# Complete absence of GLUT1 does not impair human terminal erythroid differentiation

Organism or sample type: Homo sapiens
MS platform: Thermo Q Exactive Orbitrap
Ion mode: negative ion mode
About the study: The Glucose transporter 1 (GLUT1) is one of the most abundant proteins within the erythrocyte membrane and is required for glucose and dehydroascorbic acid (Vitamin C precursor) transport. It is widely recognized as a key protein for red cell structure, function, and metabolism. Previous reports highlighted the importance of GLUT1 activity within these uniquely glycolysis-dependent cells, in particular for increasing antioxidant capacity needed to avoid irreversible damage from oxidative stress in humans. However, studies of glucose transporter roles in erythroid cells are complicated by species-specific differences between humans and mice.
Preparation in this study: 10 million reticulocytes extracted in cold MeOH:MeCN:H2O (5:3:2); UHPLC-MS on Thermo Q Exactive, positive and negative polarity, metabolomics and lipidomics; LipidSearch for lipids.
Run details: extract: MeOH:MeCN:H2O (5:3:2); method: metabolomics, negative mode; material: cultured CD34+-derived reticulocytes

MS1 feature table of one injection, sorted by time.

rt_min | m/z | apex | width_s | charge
3.74 | 161.026 | 3.6e4 | 3 | -
3.74 | 187.060 | 3.5e4 | 4 | -
3.74 | 231.087 | 3.2e4 | 4 | -
3.74 | 179.037 | 3.0e4 | 2 | -
3.74 | 101.023 | 2.9e4 | 18 | -
3.74 | 315.893 | 2.9e4 | 5 | -
3.74 | 461.116 | 2.8e4 | 8 | -
3.74 | 185.081 | 2.7e4 | 8 | -
3.74 | 98.023 | 2.6e4 | 11 | -
3.74 | 225.025 | 2.6e4 | 12 | -
3.74 | 582.377 | 2.6e4 | 5 | -
3.74 | 776.579 | 2.6e4 | 5 | -
3.74 | 868.486 | 2.5e4 | 3 | -
3.74 | 163.060 | 2.3e4 | 5 | -
3.74 | 189.076 | 2.2e4 | 4 | -
3.74 | 156.065 | 2.2e4 | 10 | -
3.74 | 243.123 | 2.2e4 | 5 | -
3.74 | 101.059 | 2.2e4 | 8 | -
3.74 | 175.060 | 2.1e4 | 5 | -
3.74 | 848.485 | 2.1e4 | 2 | -
3.74 | 213.185 | 1.9e4 | 13 | -
3.74 | 151.039 | 1.8e4 | 13 | -
3.74 | 185.154 | 1.8e4 | 14 | -
3.74 | 257.939 | 1.7e4 | 2 | -
3.74 | 199.097 | 1.6e4 | 10 | -
3.74 | 87.044 | 1.6e4 | 4 | -
3.74 | 203.055 | 1.5e4 | 3 | -
3.74 | 404.104 | 1.4e4 | 2 | -
3.74 | 99.044 | 1.2e4 | 4 | -
3.75 | 73.028 | 5.7e4 | 4 | -
3.75 | 115.039 | 4.9e4 | 11 | -
3.75 | 183.044 | 4.9e4 | 6 | -
3.75 | 161.044 | 4.8e4 | 6 | -
3.75 | 111.018 | 4.8e4 | 7 | -
3.75 | 118.931 | 4.7e4 | 2 | -
3.75 | 165.018 | 4.1e4 | 10 | -
3.75 | 121.943 | 3.9e4 | 2 | -
3.75 | 241.056 | 3.9e4 | 10 | -
3.75 | 201.112 | 3.8e4 | 3 | -
3.75 | 104.952 | 3.7e4 | 2 | -
3.75 | 540.330 | 3.4e4 | 2 | -
3.75 | 144.922 | 3.1e4 | 3 | -
3.75 | 176.894 | 3.1e4 | 9 | -
3.75 | 174.886 | 3.0e4 | 10 | -
3.75 | 159.029 | 2.8e4 | 6 | -
3.75 | 314.078 | 2.7e4 | 12 | -
3.75 | 128.958 | 2.5e4 | 3 | -
3.75 | 201.905 | 2.5e4 | 2 | -
3.75 | 554.346 | 2.3e4 | 2 | -
3.75 | 161.034 | 2.3e4 | 5 | -
3.75 | 169.065 | 2.0e4 | 5 | -
3.75 | 118.028 | 1.9e4 | 6 | -
3.75 | 153.867 | 1.9e4 | 2 | -
3.75 | 129.018 | 1.9e4 | 17 | -
3.75 | 163.002 | 1.6e4 | 5 | -
3.75 | 101.932 | 1.5e4 | 3 | -
3.75 | 576.367 | 1.4e4 | 4 | -
3.75 | 215.993 | 1.4e4 | 2 | -
3.75 | 112.002 | 1.2e4 | 4 | -
3.76 | 72.991 | 6.0e4 | 5 | -
3.76 | 157.086 | 5.8e4 | 10 | -
3.76 | 156.990 | 4.5e4 | 7 | -
3.76 | 240.058 | 4.4e4 | 10 | -
3.76 | 199.169 | 4.4e4 | 6 | -
3.76 | 88.039 | 4.2e4 | 5 | -
3.76 | 130.086 | 4.1e4 | 4 | -
3.76 | 212.926 | 3.6e4 | 3 | -
3.76 | 224.027 | 3.4e4 | 10 | -
3.76 | 190.014 | 2.9e4 | 7 | -
3.76 | 131.070 | 2.7e4 | 10 | -
3.76 | 122.022 | 1.8e4 | 11 | -
3.76 | 166.043 | 1.8e4 | 12 | -
3.76 | 103.038 | 1.7e4 | 5 | -
3.76 | 169.086 | 1.6e4 | 12 | -
3.76 | 100.002 | 1.4e4 | 4 | -
3.76 | 221.081 | 1.1e4 | 3 | -
3.76 | 418.810 | 6.4e4 | 1 | -
3.76 | 242.903 | 5.9e4 | 2 | -
3.76 | 156.942 | 5.2e4 | 4 | -
3.76 | 131.016 | 4.4e4 | 4 | -
3.76 | 85.006 | 4.2e4 | 2 | -
3.76 | 155.000 | 3.5e4 | 6 | -
3.76 | 185.060 | 3.5e4 | 7 | -
3.76 | 125.899 | 3.3e4 | 2 | -
3.76 | 142.974 | 3.3e4 | 4 | -
3.76 | 319.884 | 3.2e4 | 2 | -
3.76 | 241.907 | 3.0e4 | 3 | -
3.76 | 261.025 | 2.9e4 | 2 | -
3.76 | 164.926 | 2.8e4 | 2 | -
3.76 | 148.990 | 2.5e4 | 2 | -
3.76 | 199.133 | 2.4e4 | 3 | -
3.76 | 130.049 | 2.1e4 | 5 | -
3.76 | 160.024 | 1.9e4 | 2 | -
3.76 | 159.101 | 1.5e4 | 10 | -
3.76 | 145.086 | 1.4e4 | 6 | -
3.76 | 175.952 | 1.4e4 | 2 | -
3.76 | 150.001 | 1.4e4 | 5 | -
3.76 | 462.116 | 1.4e4 | 4 | -
3.76 | 291.903 | 1.3e4 | 4 | -
3.77 | 103.002 | 6.0e4 | 2 | -
3.77 | 376.856 | 5.7e4 | 3 | 1
3.77 | 292.900 | 5.4e4 | 3 | -
3.77 | 100.966 | 5.2e4 | 2 | -
3.77 | 436.820 | 4.9e4 | 2 | -
3.77 | 98.954 | 4.8e4 | 2 | -
3.77 | 380.847 | 4.6e4 | 2 | -
3.77 | 301.907 | 4.6e4 | 3 | -
3.77 | 482.254 | 4.4e4 | 3 | 2
3.77 | 358.844 | 4.3e4 | 2 | -
3.77 | 116.971 | 4.1e4 | 8 | -
3.77 | 201.948 | 3.9e4 | 4 | -
3.77 | 154.917 | 3.8e4 | 2 | -
3.77 | 179.943 | 3.8e4 | 3 | -
3.77 | 204.941 | 3.4e4 | 2 | -
3.77 | 144.973 | 3.4e4 | 2 | -
3.77 | 185.117 | 2.4e4 | 9 | -
3.77 | 282.918 | 2.4e4 | 3 | -
3.77 | 216.918 | 2.1e4 | 3 | -
3.77 | 213.149 | 2.1e4 | 4 | -
3.77 | 132.029 | 1.9e4 | 6 | -
3.77 | 319.918 | 1.9e4 | 3 | -
3.77 | 342.885 | 1.9e4 | 2 | -
3.77 | 299.878 | 1.8e4 | 2 | -
3.77 | 203.944 | 1.8e4 | 3 | -
3.77 | 199.953 | 1.8e4 | 8 | -
3.77 | 115.002 | 1.8e4 | 5 | -
3.77 | 224.947 | 1.8e4 | 3 | -
3.77 | 181.940 | 1.6e4 | 2 | -
3.77 | 127.896 | 1.5e4 | 4 | -
3.77 | 344.881 | 1.5e4 | 2 | -
3.77 | 183.102 | 1.1e4 | 4 | -
3.78 | 164.888 | 4.3e4 | 3 | -
3.78 | 124.967 | 3.5e4 | 4 | -
3.78 | 162.887 | 3.3e4 | 2 | -
3.78 | 161.888 | 3.2e4 | 2 | -
3.78 | 374.860 | 2.9e4 | 3 | -
3.78 | 180.858 | 2.8e4 | 3 | -
3.78 | 78.964 | 2.7e4 | 3 | -
3.78 | 133.013 | 2.6e4 | 5 | -
3.78 | 140.983 | 2.2e4 | 12 | -
3.78 | 173.956 | 2.0e4 | 11 | -
3.78 | 160.888 | 1.9e4 | 2 | -
3.78 | 242.866 | 1.9e4 | 2 | -
3.78 | 204.903 | 1.8e4 | 3 | -
3.78 | 99.970 | 1.8e4 | 3 | -
3.78 | 141.981 | 1.7e4 | 6 | -
3.78 | 306.076 | 1.7e4 | 5 | -
3.78 | 163.889 | 1.6e4 | 3 | -
3.78 | 350.210 | 1.6e4 | 3 | -
3.78 | 231.175 | 1.6e4 | 4 | -
3.78 | 274.889 | 1.5e4 | 2 | -
3.78 | 265.148 | 1.5e4 | 3 | -
3.78 | 294.896 | 1.4e4 | 3 | -
3.78 | 145.060 | 1.4e4 | 5 | -
3.78 | 74.023 | 1.3e4 | 6 | -
3.78 | 254.961 | 1.3e4 | 9 | -
3.78 | 182.861 | 1.2e4 | 3 | -
3.78 | 105.018 | 9.6e3 | 4 | -
3.78 | 234.920 | 4.4e4 | 4 | -
3.78 | 340.796 | 3.8e4 | 5 | -
3.78 | 125.899 | 2.9e4 | 2 | -
3.78 | 299.044 | 2.8e4 | 14 | -
3.78 | 314.894 | 2.7e4 | 3 | -
3.78 | 111.007 | 2.6e4 | 10 | -
3.78 | 337.796 | 2.4e4 | 5 | -
3.78 | 296.883 | 2.0e4 | 3 | -
3.78 | 302.051 | 2.0e4 | 4 | -
3.78 | 166.890 | 1.8e4 | 2 | -
3.78 | 220.955 | 1.5e4 | 7 | -
3.79 | 352.856 | 5.5e4 | 5 | 1
3.79 | 436.200 | 3.3e4 | 3 | -
3.79 | 338.795 | 2.9e4 | 4 | -
3.79 | 334.797 | 2.4e4 | 4 | -
3.79 | 320.062 | 2.3e4 | 3 | -
3.79 | 78.956 | 1.9e4 | 3 | -
3.79 | 339.796 | 1.8e4 | 3 | -
3.79 | 446.229 | 1.7e4 | 4 | -
3.79 | 452.173 | 1.7e4 | 3 | -
3.79 | 256.922 | 1.7e4 | 3 | -
3.79 | 134.914 | 1.5e4 | 4 | -
3.79 | 263.475 | 1.5e4 | 3 | -
3.79 | 434.825 | 1.4e4 | 2 | -
3.79 | 364.226 | 1.3e4 | 3 | -
3.79 | 306.857 | 1.3e4 | 4 | -
3.79 | 311.168 | 1.1e4 | 3 | -
3.79 | 174.936 | 1.1e4 | 3 | -
3.79 | 438.196 | 9.9e3 | 2 | -
3.79 | 256.865 | 9.7e3 | 5 | -
3.79 | 241.180 | 9.4e3 | 2 | -
3.79 | 294.887 | 9.1e3 | 3 | -
3.80 | 171.138 | 5.8e4 | 13 | -
3.80 | 164.894 | 5.7e4 | 5 | -
3.80 | 161.893 | 5.1e4 | 6 | -
3.80 | 158.892 | 5.0e4 | 6 | -
3.80 | 346.056 | 2.4e4 | 5 | -
3.80 | 274.353 | 2.3e4 | 3 | -
3.80 | 460.244 | 2.3e4 | 3 | -
3.80 | 400.223 | 1.9e4 | 3 | -
3.80 | 154.974 | 1.6e4 | 8 | -
3.80 | 336.795 | 1.5e4 | 4 | -
3.80 | 312.856 | 1.5e4 | 3 | -
3.80 | 254.926 | 1.4e4 | 4 | -
3.80 | 275.879 | 1.3e4 | 4 | -
3.80 | 342.798 | 1.3e4 | 4 | -
3.80 | 309.856 | 1.2e4 | 3 | -
3.80 | 241.870 | 1.2e4 | 6 | -
3.80 | 260.917 | 9.6e3 | 7 | -
3.80 | 469.746 | 9.4e3 | 7 | -
3.80 | 312.898 | 9.0e3 | 2 | -
3.80 | 258.881 | 8.7e3 | 5 | -
3.80 | 255.196 | 8.5e3 | 2 | -
3.80 | 80.010 | 8.5e3 | 8 | -
3.80 | 262.818 | 8.4e3 | 5 | -
3.81 | 217.853 | 5.2e4 | 12 | -
3.81 | 314.336 | 3.7e4 | 7 | -
3.81 | 426.022 | 3.3e4 | 10 | -
3.81 | 392.257 | 1.9e4 | 3 | -
3.81 | 95.979 | 1.7e4 | 7 | -
3.81 | 218.852 | 1.5e4 | 11 | -
3.81 | 310.855 | 1.3e4 | 3 | -
3.81 | 587.979 | 1.0e4 | 2 | -
3.81 | 456.219 | 9.3e3 | 3 | -
3.81 | 113.950 | 8.8e3 | 6 | -
3.81 | 220.887 | 7.8e3 | 8 | -
3.81 | 166.974 | 5.8e4 | 7 | -
3.81 | 154.883 | 2.1e4 | 9 | -
3.81 | 74.960 | 1.7e4 | 22 | -
3.81 | 480.183 | 1.5e4 | 2 | -
3.81 | 132.922 | 1.3e4 | 10 | -
3.81 | 271.228 | 8.1e3 | 3 | -
3.82 | 214.859 | 2.3e4 | 12 | -
3.82 | 137.995 | 2.1e4 | 8 | -
3.82 | 139.974 | 1.5e4 | 7 | -
3.82 | 178.887 | 7.3e3 | 19 | -
3.83 | 302.908 | 2.7e4 | 8 | -
3.83 | 364.877 | 1.4e4 | 7 | -
3.83 | 95.984 | 1.2e4 | 7 | -
3.83 | 257.925 | 9.9e3 | 7 | -
3.83 | 358.837 | 9.2e3 | 7 | -
3.83 | 339.003 | 8.2e3 | 8 | -
3.83 | 373.297 | 8.0e3 | 8 | -
3.83 | 324.890 | 7.2e3 | 6 | -
3.83 | 438.804 | 6.4e3 | 5 | -
3.83 | 141.091 | 4.7e3 | 8 | -
3.84 | 286.934 | 3.7e4 | 8 | -
3.84 | 338.893 | 1.4e4 | 9 | -
3.84 | 298.865 | 1.3e4 | 4 | -
3.84 | 152.938 | 5.5e3 | 8 | -
3.84 | 199.850 | 4.9e3 | 7 | -
3.85 | 354.319 | 5.5e4 | 8 | -
3.85 | 158.924 | 2.6e4 | 9 | -
3.85 | 394.302 | 2.5e4 | 8 | -
3.85 | 406.273 | 1.1e4 | 7 | -
3.85 | 324.919 | 9.8e3 | 6 | -
3.85 | 259.920 | 7.4e3 | 8 | -
3.85 | 595.100 | 6.1e3 | 12 | -
3.85 | 506.991 | 5.5e3 | 9 | -
3.85 | 119.000 | 5.0e3 | 3 | -
3.85 | 729.178 | 4.7e3 | 4 | -
3.85 | 295.831 | 1.2e4 | 10 | -
3.85 | 338.989 | 7.3e3 | 11 | -
3.85 | 180.951 | 6.8e3 | 6 | -
3.85 | 172.894 | 6.2e3 | 8 | -
3.85 | 90.934 | 5.8e3 | 5 | -
3.85 | 277.931 | 5.3e3 | 6 | -
3.85 | 144.110 | 4.7e3 | 9 | -
3.86 | 198.953 | 4.6e4 | 11 | -
3.86 | 178.883 | 2.2e4 | 8 | -
3.86 | 161.099 | 2.0e4 | 7 | -
3.86 | 118.931 | 1.8e4 | 8 | -
3.86 | 276.931 | 1.8e4 | 9 | -
3.86 | 273.883 | 1.8e4 | 9 | -
3.86 | 236.887 | 1.5e4 | 15 | -
3.86 | 336.898 | 1.5e4 | 9 | -
3.86 | 200.942 | 1.5e4 | 10 | -
3.86 | 184.985 | 1.4e4 | 10 | -
3.86 | 123.979 | 1.3e4 | 10 | -
3.86 | 197.957 | 1.3e4 | 10 | -
3.86 | 274.872 | 1.3e4 | 8 | -
3.86 | 166.982 | 1.2e4 | 9 | -
3.86 | 365.310 | 1.2e4 | 7 | -
3.86 | 197.894 | 8.6e3 | 7 | -
3.86 | 527.970 | 7.7e3 | 15 | -
3.86 | 194.876 | 7.6e3 | 11 | -
3.86 | 147.028 | 6.9e3 | 3 | -
3.86 | 321.081 | 6.5e3 | 9 | -
3.86 | 134.924 | 6.2e3 | 5 | -
3.86 | 234.369 | 6.2e3 | 6 | -
3.86 | 350.860 | 5.8e3 | 9 | -
3.86 | 202.938 | 5.5e3 | 6 | -
3.86 | 240.064 | 5.4e3 | 6 | -
3.86 | 138.979 | 5.1e3 | 7 | -
3.86 | 194.939 | 5.0e3 | 9 | -
3.86 | 386.859 | 4.8e3 | 6 | -
3.86 | 216.887 | 4.6e3 | 10 | -
3.86 | 219.105 | 4.5e3 | 4 | -
3.86 | 157.049 | 4.0e3 | 5 | -
3.86 | 260.818 | 4.0e3 | 5 | -
3.87 | 505.988 | 4.8e4 | 12 | -
3.87 | 256.902 | 1.9e4 | 11 | -
3.87 | 116.958 | 9.1e3 | 7 | -
3.87 | 540.330 | 7.5e3 | 5 | -
3.87 | 238.835 | 7.4e3 | 11 | -
3.87 | 252.924 | 6.4e3 | 8 | -
3.87 | 260.910 | 5.2e3 | 5 | -
3.87 | 254.913 | 4.6e3 | 5 | -
3.88 | 258.921 | 3.0e4 | 10 | -
3.88 | 394.867 | 1.1e4 | 10 | -
3.88 | 112.002 | 5.2e3 | 9 | -
3.88 | 175.888 | 5.1e3 | 19 | -
3.88 | 156.924 | 5.0e3 | 11 | -
3.88 | 123.007 | 4.8e3 | 6 | -
3.88 | 154.061 | 3.8e3 | 7 | -
3.89 | 216.928 | 6.4e3 | 10 | -
3.89 | 340.924 | 5.1e3 | 10 | -
3.90 | 234.913 | 9.8e3 | 7 | -
3.90 | 194.946 | 7.1e3 | 7 | -
3.90 | 276.861 | 6.5e3 | 9 | -
3.90 | 236.903 | 6.4e3 | 6 | -
3.90 | 521.082 | 4.9e3 | 15 | -
3.90 | 222.931 | 3.2e3 | 8 | -
3.91 | 294.831 | 4.0e4 | 10 | -
3.91 | 296.820 | 5.9e3 | 6 | -
3.91 | 292.837 | 4.8e3 | 8 | -
3.91 | 138.986 | 4.5e3 | 14 | -
3.91 | 112.039 | 4.0e3 | 8 | -
3.91 | 395.867 | 3.4e3 | 5 | -
3.91 | 182.861 | 3.2e3 | 5 | -
3.91 | 94.028 | 3.2e3 | 16 | -
3.91 | 316.880 | 3.1e3 | 5 | -
3.91 | 250.144 | 2.8e3 | 2 | -
3.91 | 222.871 | 8.5e3 | 14 | -
3.91 | 196.928 | 4.6e3 | 11 | -
3.91 | 158.949 | 4.0e3 | 11 | -
3.91 | 150.988 | 3.4e3 | 5 | -
3.91 | 521.983 | 3.3e3 | 6 | -
3.92 | 270.889 | 2.8e3 | 4 | -
3.94 | 242.867 | 2.6e3 | 6 | -
3.94 | 314.865 | 2.6e3 | 4 | -
3.95 | 280.957 | 5.8e3 | 10 | -
3.95 | 276.895 | 3.2e3 | 7 | -
3.95 | 158.081 | 2.6e3 | 5 | -
3.97 | 181.946 | 3.7e3 | 5 | -
3.97 | 211.040 | 2.3e3 | 7 | -
3.97 | 248.973 | 2.7e3 | 6 | -
3.97 | 284.800 | 2.3e3 | 4 | -
3.98 | 156.920 | 3.7e4 | 20 | -
3.98 | 138.909 | 3.2e4 | 20 | -
3.98 | 256.846 | 1.5e4 | 17 | -
3.98 | 154.927 | 1.5e4 | 14 | -
3.98 | 198.917 | 9.6e3 | 17 | -
3.98 | 118.950 | 6.2e3 | 16 | -
3.98 | 157.920 | 5.1e3 | 11 | -
3.98 | 196.982 | 4.0e3 | 12 | -
3.98 | 214.939 | 3.2e3 | 12 | -
3.98 | 204.903 | 3.1e3 | 6 | -
3.98 | 180.889 | 2.9e3 | 11 | -
3.98 | 448.004 | 2.6e3 | 9 | -
3.99 | 164.956 | 2.1e4 | 15 | -
3.99 | 178.972 | 1.7e4 | 16 | -
3.99 | 198.931 | 7.5e3 | 10 | -
3.99 | 266.942 | 3.9e3 | 8 | -
3.99 | 260.975 | 2.8e3 | 6 | -
3.99 | 206.967 | 2.4e3 | 3 | -
3.99 | 254.852 | 2.0e3 | 3 | -
4.00 | 220.913 | 2.3e4 | 9 | -
4.00 | 178.902 | 1.9e4 | 10 | -
4.00 | 260.848 | 5.6e3 | 9 | -
4.00 | 207.897 | 4.2e3 | 8 | -
4.00 | 221.913 | 2.9e3 | 8 | -
4.01 | 224.895 | 3.2e3 | 6 | -
4.01 | 156.964 | 3.1e3 | 8 | -
4.02 | 116.971 | 4.0e4 | 9 | -
4.02 | 122.966 | 1.1e4 | 8 | -
4.02 | 143.990 | 9.4e3 | 8 | -
4.02 | 118.931 | 7.2e3 | 10 | -
4.02 | 108.005 | 6.9e3 | 9 | -
4.02 | 282.958 | 6.4e3 | 6 | -
4.02 | 128.003 | 6.1e3 | 9 | -
4.02 | 101.979 | 5.4e3 | 13 | -
4.02 | 186.929 | 4.1e3 | 12 | -
4.02 | 278.828 | 3.8e3 | 14 | -
4.02 | 238.885 | 3.5e3 | 10 | -
4.02 | 344.875 | 2.2e3 | 5 | -
4.02 | 304.875 | 1.7e3 | 4 | -
4.03 | 246.981 | 4.3e4 | 8 | 1
4.03 | 206.897 | 3.2e4 | 11 | -
4.03 | 180.925 | 2.9e4 | 8 | -
4.03 | 188.938 | 2.7e4 | 8 | -
4.03 | 222.936 | 2.1e4 | 8 | -
4.03 | 244.874 | 1.6e4 | 8 | -
4.03 | 204.912 | 1.6e4 | 10 | -
4.03 | 220.944 | 1.5e4 | 10 | -
4.03 | 286.916 | 1.1e4 | 9 | -
4.03 | 244.963 | 1.1e4 | 10 | -
4.03 | 352.945 | 1.0e4 | 7 | -
4.03 | 326.909 | 9.9e3 | 8 | -
4.03 | 260.905 | 9.5e3 | 8 | -
4.03 | 184.915 | 9.5e3 | 10 | -
4.03 | 196.868 | 9.4e3 | 9 | -
